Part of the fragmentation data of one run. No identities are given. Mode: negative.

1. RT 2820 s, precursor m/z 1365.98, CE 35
1343.92 : 1000,
1366.13 : 176

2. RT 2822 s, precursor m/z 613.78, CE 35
568.12 : 1000,
567.11 : 960,
595.19 : 960,
596.38 : 583,
546.08 : 560,
590.56 : 500,
613.87 : 461,
582.51 : 409,
592.49 : 326,
570.41 : 232,
469.67 : 228,
544.94 : 226,
491.14 : 189,
551.93 : 178,
528.55 : 170,
264.08 : 144,
411.30 : 124,
530.27 : 118

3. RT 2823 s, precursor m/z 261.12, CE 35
243.16 : 1000,
225.14 : 321,
217.02 : 93,
214.79 : 78,
227.12 : 55,
187.05 : 50,
199.02 : 26,
144.98 : 14,
245.29 : 13

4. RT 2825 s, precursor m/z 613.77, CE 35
595.01 : 1000,
568.20 : 864,
567.00 : 523,
569.93 : 519,
529.18 : 404,
596.12 : 404,
466.98 : 395,
209.11 : 374,
576.82 : 364,
517.35 : 346,
289.29 : 330,
538.20 : 287,
257.02 : 271,
540.22 : 244,
397.15 : 171,
293.06 : 123,
422.35 : 98,
428.88 : 89

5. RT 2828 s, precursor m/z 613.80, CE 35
595.56 : 1000,
497.98 : 712,
591.35 : 699,
561.27 : 504,
545.18 : 434,
567.63 : 423,
597.08 : 378,
549.23 : 263,
594.05 : 256,
589.94 : 221,
596.19 : 199,
413.34 : 180,
525.94 : 161,
529.24 : 146,
604.22 : 139,
517.31 : 119,
569.70 : 118,
531.75 : 99

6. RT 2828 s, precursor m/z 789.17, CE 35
770.81 : 1000,
592.38 : 513,
756.35 : 448,
733.40 : 224,
777.63 : 208,
731.32 : 178,
742.51 : 131,
782.82 : 109,
609.75 : 89,
744.12 : 75,
693.51 : 49

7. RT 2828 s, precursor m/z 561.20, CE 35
514.99 : 1000,
542.90 : 877,
543.70 : 421,
494.05 : 380,
283.17 : 333,
523.20 : 317,
541.83 : 238,
517.18 : 230,
497.20 : 223,
539.69 : 207,
279.96 : 207,
505.56 : 186,
541.16 : 186,
224.87 : 160,
397.88 : 144,
511.01 : 91,
419.21 : 91,
457.05 : 87

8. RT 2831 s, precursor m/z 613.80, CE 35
604.38 : 1000,
567.88 : 264,
595.61 : 150,
430.02 : 108,
570.00 : 106,
484.28 : 97,
542.28 : 83,
518.42 : 79,
419.86 : 76,
577.34 : 70,
567.05 : 69,
529.83 : 59,
521.60 : 54,
591.35 : 51,
596.30 : 51,
578.00 : 48,
529.03 : 44,
520.01 : 40

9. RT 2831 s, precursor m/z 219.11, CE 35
201.00 : 1000,
175.06 : 52,
201.83 : 22,
203.32 : 15,
191.07 : 14,
185.00 : 14

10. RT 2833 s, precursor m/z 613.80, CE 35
567.27 : 1000,
595.28 : 490,
581.86 : 488,
604.25 : 392,
359.06 : 363,
568.13 : 276,
517.32 : 273,
528.07 : 256,
538.99 : 196,
545.97 : 135,
586.75 : 128,
613.78 : 123,
527.30 : 103,
513.35 : 97,
596.16 : 65,
467.09 : 53,
406.94 : 40

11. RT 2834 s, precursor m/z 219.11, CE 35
201.08 : 1000,
175.04 : 57,
203.18 : 25,
183.18 : 13,
135.16 : 11

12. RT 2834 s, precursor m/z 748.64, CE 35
701.97 : 1000,
702.85 : 845,
689.43 : 533,
683.33 : 506,
666.31 : 494,
466.03 : 373,
730.55 : 302,
716.13 : 234,
690.72 : 218,
684.59 : 183,
717.15 : 149,
701.36 : 117,
643.55 : 56

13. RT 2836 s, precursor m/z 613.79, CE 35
595.91 : 1000,
544.90 : 646,
568.29 : 496,
339.47 : 494,
576.87 : 481,
605.34 : 473,
567.27 : 396,
558.86 : 357,
581.58 : 352,
590.97 : 308,
512.08 : 245,
527.67 : 220,
556.00 : 189,
522.00 : 182,
443.21 : 170,
569.24 : 161,
590.13 : 126,
448.11 : 94

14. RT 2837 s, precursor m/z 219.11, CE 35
201.07 : 1000,
175.03 : 54,
203.15 : 37,
201.95 : 19

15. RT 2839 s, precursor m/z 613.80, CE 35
541.19 : 1000,
595.14 : 845,
567.76 : 795,
595.92 : 690,
572.12 : 564,
582.00 : 509,
566.75 : 439,
421.09 : 413,
365.23 : 386,
447.14 : 242,
569.21 : 220,
551.08 : 219,
603.88 : 206,
531.07 : 193,
464.77 : 183,
570.54 : 171,
586.75 : 145,
227.06 : 128

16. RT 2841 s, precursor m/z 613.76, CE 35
595.59 : 1000,
569.47 : 341,
596.37 : 269,
584.85 : 234,
540.52 : 234,
591.97 : 218,
345.82 : 169,
399.28 : 160,
518.01 : 156,
526.81 : 141,
566.97 : 141,
466.12 : 132,
568.01 : 120,
528.14 : 119,
604.66 : 118,
530.17 : 115,
498.92 : 110,
533.24 : 95

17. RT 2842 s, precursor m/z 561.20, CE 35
542.90 : 1000,
517.43 : 521,
538.45 : 456,
560.85 : 414,
514.62 : 378,
493.04 : 283,
545.02 : 273,
531.00 : 214,
539.20 : 161,
544.13 : 160,
477.15 : 146,
541.06 : 143,
416.43 : 103,
515.22 : 96,
516.12 : 68,
459.28 : 55,
484.75 : 46

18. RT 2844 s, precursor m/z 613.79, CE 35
555.06 : 1000,
595.06 : 905,
605.52 : 854,
565.11 : 754,
455.25 : 717,
595.69 : 667,
225.20 : 666,
415.11 : 656,
568.91 : 579,
518.77 : 496,
575.54 : 495,
550.88 : 459,
511.17 : 429,
567.97 : 427,
591.83 : 408,
327.49 : 307,
559.76 : 267,
544.91 : 245

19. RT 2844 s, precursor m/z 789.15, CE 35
720.72 : 1000,
764.97 : 818,
757.06 : 808,
770.44 : 575,
744.84 : 562,
706.40 : 522,
742.72 : 418,
618.10 : 202,
760.71 : 201,
680.98 : 141,
684.45 : 102

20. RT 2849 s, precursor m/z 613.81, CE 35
569.60 : 1000,
595.29 : 929,
568.04 : 717,
596.49 : 668,
297.17 : 496,
341.36 : 490,
542.16 : 468,
490.93 : 393,
381.19 : 357,
311.05 : 276,
525.37 : 249,
306.26 : 237,
545.86 : 233,
598.23 : 205,
517.64 : 198,
493.83 : 198,
590.41 : 198,
551.86 : 173

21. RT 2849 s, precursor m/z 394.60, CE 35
349.16 : 1000,
348.11 : 718,
357.17 : 641,
349.94 : 521,
351.15 : 361,
377.43 : 345,
376.03 : 343,
385.78 : 260,
238.91 : 181,
340.21 : 150,
298.31 : 137,
346.89 : 128,
335.32 : 98,
334.13 : 81,
356.09 : 71,
309.30 : 61

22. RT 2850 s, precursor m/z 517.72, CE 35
471.12 : 1000,
499.94 : 983,
449.03 : 894,
453.35 : 702,
472.08 : 619,
481.10 : 601,
498.97 : 506,
374.14 : 493,
497.12 : 446,
214.97 : 359,
480.08 : 352,
242.08 : 347,
425.21 : 312,
466.54 : 265,
472.95 : 252,
482.30 : 166,
479.11 : 165,
400.34 : 160

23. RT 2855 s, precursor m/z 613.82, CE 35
517.70 : 1000,
569.79 : 477,
325.04 : 221

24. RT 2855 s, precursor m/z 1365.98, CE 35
1006.09 : 1000,
1323.11 : 159

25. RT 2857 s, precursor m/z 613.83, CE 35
567.67 : 1000,
595.90 : 402,
595.26 : 364,
577.89 : 266,
523.15 : 157,
576.80 : 143,
520.99 : 103,
596.93 : 101,
295.90 : 89,
477.98 : 84,
528.38 : 73,
463.18 : 63,
468.98 : 57,
539.08 : 57,
555.89 : 52

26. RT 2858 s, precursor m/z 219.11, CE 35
201.06 : 1000,
202.96 : 40,
183.00 : 31,
175.08 : 22,
201.84 : 20

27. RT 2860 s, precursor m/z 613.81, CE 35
595.17 : 1000,
566.91 : 948,
477.48 : 611,
523.93 : 521,
523.14 : 262,
581.95 : 259,
597.97 : 249,
519.94 : 246,
528.43 : 218,
429.82 : 191,
597.12 : 190,
564.81 : 167,
613.81 : 154,
537.37 : 149,
551.43 : 148,
371.01 : 107,
595.85 : 78,
567.65 : 73

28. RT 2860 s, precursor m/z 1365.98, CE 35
1206.24 : 1000,
966.58 : 136

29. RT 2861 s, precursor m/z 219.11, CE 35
201.05 : 1000,
174.99 : 42,
203.08 : 35,
201.98 : 22

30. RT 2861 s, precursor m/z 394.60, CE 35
376.89 : 1000,
348.05 : 861,
351.33 : 350,
349.20 : 235,
358.14 : 219,
315.35 : 219,
353.30 : 206,
323.14 : 185,
303.54 : 150,
349.89 : 150,
287.26 : 140,
375.20 : 134,
333.15 : 131,
273.07 : 127,
266.12 : 88,
306.77 : 54,
359.45 : 48,
309.02 : 42

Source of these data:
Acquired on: LTQ-FT (Thermo Fisher Scientific)
Sample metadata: blank or medium control
Project: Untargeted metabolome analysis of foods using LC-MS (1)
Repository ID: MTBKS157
